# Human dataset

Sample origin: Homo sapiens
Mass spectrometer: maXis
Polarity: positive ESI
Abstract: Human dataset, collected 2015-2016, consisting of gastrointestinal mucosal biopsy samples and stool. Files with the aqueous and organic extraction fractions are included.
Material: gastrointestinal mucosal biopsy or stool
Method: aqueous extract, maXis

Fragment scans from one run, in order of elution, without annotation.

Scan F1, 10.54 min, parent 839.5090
"ProductMz","I(rel) %"
"431.2512","100"
"169.0239","40"
"432.2547","29"
"433.2645","28"
"434.2736","9"
"191.0043","9"
"112.9991","5"

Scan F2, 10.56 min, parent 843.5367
"ProductMz","I(rel) %"
"169.0240","100"
"431.2492","41"
"433.2621","34"
"112.9978","27"
"432.2512","25"
"434.2675","13"
"187.0331","12"
"327.2842","10"
"409.2626","9"
"170.0303","8"
"191.0060","8"
"109.0993","6"
"435.2769","6"
"339.2835","5"
"410.2675","4"
"297.2756","4"

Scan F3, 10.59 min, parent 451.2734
"ProductMz","I(rel) %"
"169.0227","100"
"112.9970","75"
"339.2836","69"
"341.2990","43"
"340.2853","19"
"187.0332","15"
"342.3021","6"
"135.1143","6"
"265.2454","5"
"247.2374","5"
"94.9867","5"
"170.0256","4"
"121.1010","4"

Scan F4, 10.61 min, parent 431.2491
"ProductMz","I(rel) %"
"169.0238","100"
"112.9973","67"
"431.2486","59"
"191.0054","23"
"337.2686","21"
"339.2837","16"
"134.9812","13"
"338.2721","10"
"165.0864","9"
"399.2125","6"
"107.0773","6"
"170.0258","6"
"109.0995","6"
"413.2362","5"
"248.9320","4"
"316.8084","4"
"199.9136","4"
"300.9254","4"

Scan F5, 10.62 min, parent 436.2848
"ProductMz","I(rel) %"
"169.0246","100"
"112.9982","83"
"327.2870","16"
"170.0281","6"
"94.9878","4"

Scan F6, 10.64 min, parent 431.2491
"ProductMz","I(rel) %"
"169.0246","100"
"112.9976","78"
"431.2487","69"
"191.0065","34"
"134.9796","15"
"337.2691","14"
"95.0836","10"
"170.0247","8"
"135.1104","7"
"297.2162","6"
"262.9384","6"
"401.2393","6"
"339.2861","6"
"187.0338","6"
"97.0259","6"
"338.2739","5"
"131.0077","5"
"137.0970","4"
"327.1947","4"
"94.9859","4"
"121.0976","4"
"139.0180","4"
"169.0770","4"
"414.2307","4"

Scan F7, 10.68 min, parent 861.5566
"ProductMz","I(rel) %"
"169.0254","100"
"341.3043","40"
"339.2889","15"
"112.9987","14"
"435.2847","14"
"342.3081","11"
"409.2696","9"
"457.2680","7"
"340.2950","6"
"436.2854","6"
"433.2691","6"
"453.2356","6"
"187.0368","5"
"170.0296","4"

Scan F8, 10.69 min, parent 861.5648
"ProductMz","I(rel) %"
"169.0276","100"
"341.3077","44"
"339.2910","16"
"435.2896","14"
"113.0004","14"
"342.3105","10"
"409.2755","9"
"340.2955","7"
"170.0296","7"
"433.2757","6"
"187.0375","4"
"297.2820","4"

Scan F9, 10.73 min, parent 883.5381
"ProductMz","I(rel) %"
"475.2796","100"
"169.0256","36"
"473.2625","32"
"476.2812","27"
"431.2495","20"
"339.2905","17"
"341.3052","14"
"474.2657","12"
"365.3020","9"
"433.2650","8"
"134.9813","8"
"112.9987","7"
"459.2775","6"
"477.2842","5"
"435.2883","5"
"187.0356","4"

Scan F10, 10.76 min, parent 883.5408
"ProductMz","I(rel) %"
"475.2787","100"
"169.0257","48"
"476.2819","27"
"473.2617","20"
"431.2508","20"
"341.3043","15"
"474.2635","13"
"134.9825","11"
"433.2723","11"
"365.3036","10"
"112.9980","9"
"339.2843","8"
"435.2843","7"
"459.2879","7"
"381.2914","5"
"366.3036","5"
"434.2778","4"
"477.2787","4"

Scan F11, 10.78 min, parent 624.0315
"ProductMz","I(rel) %"
"622.0296","100"
"540.0058","13"
"477.9893","5"
"558.0155","4"

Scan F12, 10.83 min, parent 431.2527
"ProductMz","I(rel) %"
"169.0263","100"
"112.9988","77"
"431.2506","25"
"151.0746","25"
"191.0066","14"
"177.0894","13"
"94.9911","11"
"191.1093","8"
"135.0787","7"
"139.0195","7"
"205.1191","7"
"135.1141","7"
"147.1178","6"
"295.3032","6"
"337.2688","6"
"152.1608","5"
"192.1161","5"
"149.0991","4"
"261.0812","4"
"107.0721","4"
"111.1185","4"
"171.0334","4"
"93.0658","4"
"135.9254","4"
"115.0564","4"
"167.0638","4"
"225.1086","4"
"301.1316","4"

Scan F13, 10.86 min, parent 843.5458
"ProductMz","I(rel) %"
"169.0265","100"
"187.0348","17"
"113.0004","13"
"437.2963","9"
"435.2855","8"
"111.1185","7"
"409.2681","7"
"109.0986","7"
"431.2516","6"
"170.0314","5"
"327.2891","4"

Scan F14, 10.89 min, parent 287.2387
"ProductMz","I(rel) %"
"287.2383","100"
"285.2227","37"
"105.0719","33"
"185.1319","28"
"133.0986","26"
"150.9467","25"
"147.1137","23"
"175.1454","20"
"135.1146","20"
"107.0878","19"
"135.0816","18"
"213.1758","17"
"109.1010","17"
"217.1626","16"
"168.9581","16"
"199.9175","16"
"161.1346","16"
"201.1268","16"
"161.0984","16"
"175.1147","15"
"227.1741","15"
"269.2213","15"
"159.1176","15"
"184.9281","15"
"210.9491","14"
"151.1106","14"
"154.9375","13"
"154.0061","13"

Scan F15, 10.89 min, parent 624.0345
"ProductMz","I(rel) %"
"622.0327","100"
"540.0086","13"
"477.9905","6"
"558.0185","5"

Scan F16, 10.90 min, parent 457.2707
"ProductMz","I(rel) %"
"457.2707","100"
"169.0263","59"
"191.0072","57"
"134.9814","39"
"342.3097","31"
"363.2888","31"
"112.9993","29"
"365.3023","29"
"187.0387","15"
"115.0054","14"
"170.0290","13"
"364.2998","10"
"343.3129","10"
"341.2977","9"
"171.0321","9"
"366.2992","9"
"425.2501","9"
"96.0877","8"
"341.3047","7"
"193.0457","7"
"114.0036","7"
"306.8968","6"
"329.2666","6"
"336.9650","6"
"409.8468","6"
"440.2623","6"
"296.3097","6"
"313.8409","6"

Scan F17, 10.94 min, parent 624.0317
"ProductMz","I(rel) %"
"622.0289","100"
"540.0058","14"
"477.9880","6"
"558.0157","5"

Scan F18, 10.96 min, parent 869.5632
"ProductMz","I(rel) %"
"169.0261","100"
"187.0371","27"
"112.9991","27"
"435.2834","13"
"457.2662","10"
"459.2848","8"
"111.1145","6"
"433.2702","6"
"305.2844","6"
"431.2502","5"
"437.2997","5"
"171.0302","5"
"323.2966","5"
"165.1679","4"
"458.2694","4"
"445.2681","4"

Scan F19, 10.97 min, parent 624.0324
"ProductMz","I(rel) %"
"622.0284","100"
"540.0051","12"
"477.9894","6"
"558.0154","5"
"393.9710","4"

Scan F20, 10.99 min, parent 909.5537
"ProductMz","I(rel) %"
"475.2773","100"
"341.3041","45"
"457.2673","34"
"169.0259","31"
"476.2800","27"
"342.3065","15"
"459.2832","14"
"134.9807","11"
"435.2839","10"
"458.2699","10"
"473.2635","9"
"187.0368","6"
"343.3112","5"
"477.2852","4"

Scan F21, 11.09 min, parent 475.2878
"ProductMz","I(rel) %"
"475.2860","100"
"341.3112","51"
"134.9841","27"
"209.0231","15"
"381.3026","10"
"342.3144","9"
"443.2517","6"
"457.2726","4"
"367.3349","4"
"176.9976","4"
"343.3200","3"
"169.0290","3"
"382.3053","3"
"267.2696","3"
"365.3056","3"
"210.0240","3"
"171.0260","2"

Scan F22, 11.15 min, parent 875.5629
"ProductMz","I(rel) %"
"169.0248","100"
"341.3003","55"
"112.9989","23"
"435.2812","20"
"342.3043","18"
"423.2723","10"
"425.2957","6"
"170.0279","6"
"187.0357","5"
"436.2869","5"
"311.2859","4"
"313.2692","4"
"457.2570","4"

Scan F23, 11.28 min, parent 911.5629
"ProductMz","I(rel) %"
"475.2737","100"
"476.2763","27"
"459.2780","17"
"457.2618","11"
"341.3005","10"
"169.0240","8"
"477.2822","5"
"461.2906","5"
"342.3025","5"

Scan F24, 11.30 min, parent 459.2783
"ProductMz","I(rel) %"
"459.2818","100"
"112.9998","46"
"457.2657","42"
"191.0061","28"
"134.9793","25"
"275.2772","18"
"169.0260","18"
"427.2576","18"
"457.3139","18"
"365.2957","17"
"367.3114","16"
"194.9973","11"
"102.0708","10"
"319.1880","9"
"216.9501","9"
"283.0607","9"
"327.2769","9"
"110.0637","8"
"116.9692","8"
"187.0362","8"
"95.0873","8"
"217.0321","8"
"395.2681","8"
"357.3980","8"
"368.3101","8"
"442.3095","8"
"445.3623","8"
"123.1103","7"

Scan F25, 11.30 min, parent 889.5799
"ProductMz","I(rel) %"
"169.0242","100"
"341.3007","46"
"435.2813","22"
"342.3030","17"
"112.9989","16"
"187.0338","8"
"437.2978","6"
"170.0275","6"
"436.2844","5"

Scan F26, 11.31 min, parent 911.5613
"ProductMz","I(rel) %"
"475.2730","100"
"476.2755","29"
"459.2776","18"
"341.3004","12"
"169.0235","12"
"457.2598","8"
"342.3039","5"
"461.2892","4"
"460.2840","4"

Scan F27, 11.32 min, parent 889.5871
"ProductMz","I(rel) %"
"169.0260","100"
"341.3044","51"
"435.2876","26"
"112.9990","15"
"187.0363","14"
"342.3068","9"
"437.3000","9"
"436.2884","9"
"439.3165","5"
"170.0287","5"

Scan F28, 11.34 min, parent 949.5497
"ProductMz","I(rel) %"
"497.2603","100"
"498.2614","33"
"341.3047","20"
"475.2785","20"
"501.2997","15"
"499.2539","11"
"246.9950","9"
"495.2526","9"
"169.0248","7"
"513.2399","7"
"493.2220","6"
"465.2298","6"
"476.2843","6"
"928.5096","6"
"394.9618","6"
"496.3340","5"
"435.2925","5"
"326.9961","5"
"343.3140","5"
"342.3059","5"
"242.9539","4"
"246.8715","4"
"949.5591","4"
"492.2469","4"
"260.9685","4"
"373.9082","4"
"270.9590","4"
"495.1486","4"

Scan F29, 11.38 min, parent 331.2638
"ProductMz","I(rel) %"
"119.0849","100"
"331.2651","91"
"133.1010","87"
"161.1312","82"
"175.1495","81"
"105.0685","79"
"135.1161","64"
"147.1165","63"
"145.1009","55"
"131.0845","53"
"91.0530","52"
"107.0851","49"
"149.1325","48"
"203.1793","48"
"173.1319","42"
"249.1866","39"
"159.1159","39"
"121.1007","38"
"189.1657","36"
"261.1858","35"
"95.0843","33"
"157.0992","32"
"109.1009","31"
"117.0701","28"
"201.1613","27"
"247.1698","26"
"195.1403","23"
"143.0867","23"

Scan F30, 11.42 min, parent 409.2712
"ProductMz","I(rel) %"
"112.9987","100"
"169.0276","57"
"150.9464","20"
"168.9575","13"
"205.0272","10"
"192.9627","9"
"407.2712","9"
"227.0374","8"
"170.0271","8"
"117.0635","8"
"301.0123","8"
"363.2672","8"
"171.0161","7"
"155.9884","7"
"111.9587","7"
"151.0099","7"
"257.1660","7"
"357.2045","7"
"114.0033","7"
"349.0170","7"
"121.0980","7"
"163.1516","6"
"389.2352","6"
"151.9727","6"
"157.0950","6"
"170.9251","6"
"341.2350","6"
"173.1229","6"

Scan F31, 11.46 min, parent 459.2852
"ProductMz","I(rel) %"
"459.2850","100"
"169.0256","46"
"112.9995","39"
"191.0098","24"
"365.3060","19"
"457.2753","15"
"170.0270","13"
"363.2806","11"
"134.9810","10"
"291.2703","10"
"361.2000","9"
"219.0489","8"
"247.1227","8"
"114.0103","8"
"149.1323","8"
"364.2869","8"
"345.3021","8"
"420.1241","8"
"258.9380","8"
"237.0501","7"
"305.2793","7"
"200.0764","7"
"211.0593","7"
"457.3452","7"
"221.1545","7"
"277.0971","7"
"289.1404","7"
"95.9727","7"

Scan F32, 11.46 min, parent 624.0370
"ProductMz","I(rel) %"
"622.0319","100"
"540.0073","12"
"477.9903","6"
"558.0178","5"

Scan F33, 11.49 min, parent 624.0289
"ProductMz","I(rel) %"
"622.0230","100"
"540.0006","14"
"477.9848","6"
"558.0136","4"

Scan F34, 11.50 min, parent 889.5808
"ProductMz","I(rel) %"
"169.0241","100"
"341.3002","42"
"435.2823","19"
"112.9973","14"
"342.3040","11"
"170.0260","11"
"187.0335","7"
"437.2935","7"

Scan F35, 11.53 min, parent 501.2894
"ProductMz","I(rel) %"
"501.2913","100"
"367.3159","38"
"134.9820","28"
"169.0263","26"
"407.3104","22"
"363.2205","19"
"176.9955","19"
"205.0072","19"
"112.9989","18"
"104.1074","17"
"186.9224","16"
"367.3919","16"
"242.9190","15"
"407.3403","15"
"252.9403","14"
"330.2401","14"
"121.0994","14"
"238.1868","14"
"250.1000","14"
"96.0883","13"
"209.0183","13"
"118.9188","13"
"315.2253","13"
"466.2383","13"
"498.3032","13"
"499.2706","13"
"158.9669","12"
"345.2051","12"

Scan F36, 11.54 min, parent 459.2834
"ProductMz","I(rel) %"
"459.2807","100"
"169.0264","85"
"191.0063","48"
"112.9981","38"
"365.3005","35"
"134.9825","33"
"457.2728","23"
"367.3126","20"
"246.0758","20"
"122.1035","12"
"153.0653","12"
"295.1047","12"
"174.9812","12"
"224.1699","12"
"135.1169","12"
"217.0958","11"
"226.0428","11"
"363.2882","11"
"193.0114","11"
"288.0921","11"
"159.0234","10"
"189.0169","10"
"258.0706","10"
"304.1051","10"
"149.0892","10"
"341.3007","10"
"384.7597","10"
"115.0905","10"

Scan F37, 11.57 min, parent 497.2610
"ProductMz","I(rel) %"
"169.0254","100"
"497.2659","89"
"112.9994","43"
"465.2307","36"
"367.3183","35"
"156.9626","22"
"184.0715","16"
"222.1828","14"
"466.2386","14"
"124.9368","12"
"111.1225","11"
"212.9881","10"
"134.9807","10"
"170.0314","9"
"441.2149","9"
"94.9835","9"
"187.0311","9"
"184.0973","9"
"495.3268","8"
"407.3082","8"
"126.1404","7"
"183.1196","7"
"368.3219","7"
"298.9703","7"
"254.9325","7"
"403.8277","7"
"208.9208","7"
"240.1868","7"

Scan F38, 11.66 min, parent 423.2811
"ProductMz","I(rel) %"
"169.0244","100"
"112.9986","79"
"313.2728","15"
"295.1860","12"
"313.2017","11"
"112.1340","11"
"331.2069","10"
"124.1206","9"
"181.1520","9"
"227.0674","9"
"216.1492","9"
"196.9205","9"
"379.2433","9"
"111.1259","9"
"46.9557","8"
"296.2058","8"
"196.9401","8"
"213.0336","8"
"218.9315","8"
"173.9717","8"
"185.0115","8"
"187.1509","8"
"187.0350","8"
"207.0675","8"
"210.9365","8"
"275.1581","8"
"311.2590","8"
"95.0836","8"

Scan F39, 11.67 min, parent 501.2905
"ProductMz","I(rel) %"
"501.2897","100"
"367.3189","35"
"209.0158","18"
"134.9788","17"
"483.2718","15"
"367.3643","15"
"407.3105","14"
"369.3279","14"
"169.0267","12"
"212.9872","12"
"498.2628","12"
"408.3337","12"
"233.1582","11"
"171.0009","11"
"172.9742","11"
"442.2258","11"
"442.7415","11"
"140.0690","11"
"187.9758","10"
"235.1383","10"
"135.1144","10"
"291.9728","10"
"364.9922","10"
"149.0008","10"
"190.1212","10"
"194.9618","9"
"131.0807","9"
"387.2523","9"

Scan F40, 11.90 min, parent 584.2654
"ProductMz","I(rel) %"
"299.1414","100"
"286.1330","31"
"300.1447","21"
"287.1359","8"
"584.2645","8"
"297.1248","7"
"227.1208","6"
"271.1094","5"
"269.1078","4"

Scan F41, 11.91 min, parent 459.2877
"ProductMz","I(rel) %"
"459.2878","100"
"191.0083","40"
"134.9835","23"
"112.9998","14"
"169.0290","14"
"291.1313","11"
"365.3032","10"
"457.2726","8"
"367.3201","8"
"192.0141","6"
"176.9937","5"
"225.0356","5"
"368.3125","5"
"427.2666","5"
"315.1707","4"
"181.0907","4"
"327.2975","4"
"208.2223","4"
"157.0830","4"
"266.0399","4"
"191.0484","4"
"355.1986","4"
"116.9736","4"
"173.1313","4"
"417.2330","4"
"164.0751","4"
"218.1018","4"
"267.0404","4"

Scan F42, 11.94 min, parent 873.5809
"ProductMz","I(rel) %"
"169.0237","100"
"112.9976","17"
"437.2945","14"
"439.3102","7"
"170.0259","5"
"111.1151","4"
"327.3187","4"

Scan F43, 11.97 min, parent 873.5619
"ProductMz","I(rel) %"
"169.0191","100"
"437.2833","22"
"112.9948","19"
"325.2956","9"
"439.3000","8"
"170.0217","6"
"97.0960","5"
"438.2894","5"
"327.3117","4"

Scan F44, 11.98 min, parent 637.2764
"ProductMz","I(rel) %"
"581.2208","100"
"393.0703","36"
"582.2232","35"
"337.0079","32"
"637.2827","29"
"525.1567","29"
"526.1646","11"
"147.1089","10"
"469.0975","8"
"394.0800","8"
"295.0966","7"
"583.2217","6"
"239.0348","5"
"338.0112","5"
"169.0191","5"
"470.0982","4"

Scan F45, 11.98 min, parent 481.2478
"ProductMz","I(rel) %"
"112.9945","100"
"169.0189","68"
"367.3069","50"
"481.2430","29"
"449.2075","24"
"368.3139","20"
"196.9922","17"
"339.1942","17"
"249.2446","17"
"111.1079","17"
"156.9568","15"
"355.3094","15"
"451.2336","14"
"369.3183","13"
"151.0901","13"
"182.0840","13"
"149.1248","12"
"155.9513","11"
"196.0793","11"
"215.8958","11"
"135.1103","10"
"289.1652","10"
"269.9681","10"
"130.9516","10"
"140.0576","10"
"307.2177","10"
"195.0474","10"
"336.2099","10"

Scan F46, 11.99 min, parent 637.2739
"ProductMz","I(rel) %"
"581.2160","100"
"525.1564","39"
"393.0666","34"
"337.0069","31"
"637.2723","31"
"582.2202","27"
"526.1581","13"
"147.1102","13"
"469.0977","9"
"239.0367","8"
"338.0117","6"
"583.2183","6"
"394.0694","6"
"295.0936","5"

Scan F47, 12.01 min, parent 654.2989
"ProductMz","I(rel) %"
"581.2158","100"
"637.2822","63"
"525.1551","44"
"582.2199","42"
"638.2784","34"
"393.0672","30"
"337.0098","21"
"295.1001","13"
"133.0793","12"
"583.2239","12"
"147.1092","10"
"639.2668","9"
"469.1058","8"
"526.1616","8"
"144.0700","8"
"341.1681","8"
"141.0630","7"
"218.0655","7"
"238.1690","7"
"265.2524","7"
"394.0842","7"
"351.2478","7"
"293.2046","7"
"565.2137","7"
"112.9861","7"
"219.0587","7"
"306.9928","6"
"135.0378","6"

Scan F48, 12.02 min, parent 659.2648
"ProductMz","I(rel) %"
"659.2673","100"
"144.0745","13"
"639.3019","12"
"238.0543","10"
"393.0701","9"
"166.0897","7"
"167.0829","7"
"177.1123","7"
"185.0074","7"
"252.0645","7"
"391.1494","7"
"187.0380","7"
"247.9210","7"
"478.1780","7"
"393.1529","7"
"162.0294","7"
"223.1496","7"
"309.8625","7"
"656.4145","7"
"274.2690","6"
"498.3370","6"
"629.5363","6"
"210.1174","6"
"300.1573","6"
"337.9973","6"
"341.2795","6"
"375.2013","6"
"487.0642","6"

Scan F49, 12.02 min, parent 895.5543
"ProductMz","I(rel) %"
"459.2703","100"
"460.2735","30"
"461.2852","24"
"134.9774","6"
"169.0220","5"
"191.0030","5"
"462.2865","5"

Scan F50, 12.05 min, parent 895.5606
"ProductMz","I(rel) %"
"459.2749","100"
"461.2902","27"
"460.2776","24"
"462.2943","8"
"169.0220","7"
"365.2957","4"

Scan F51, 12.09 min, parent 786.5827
"ProductMz","I(rel) %"
"184.0700","100"
"459.2786","39"
"481.2521","20"
"460.2778","9"
"475.2390","9"
"786.5853","8"
"461.2953","6"
"605.5377","6"
"169.0258","5"
"146.0877","5"
"184.1074","5"
"191.0076","5"
"507.1985","4"
"367.3094","4"
"286.9728","4"
"406.3085","4"
"473.2079","4"
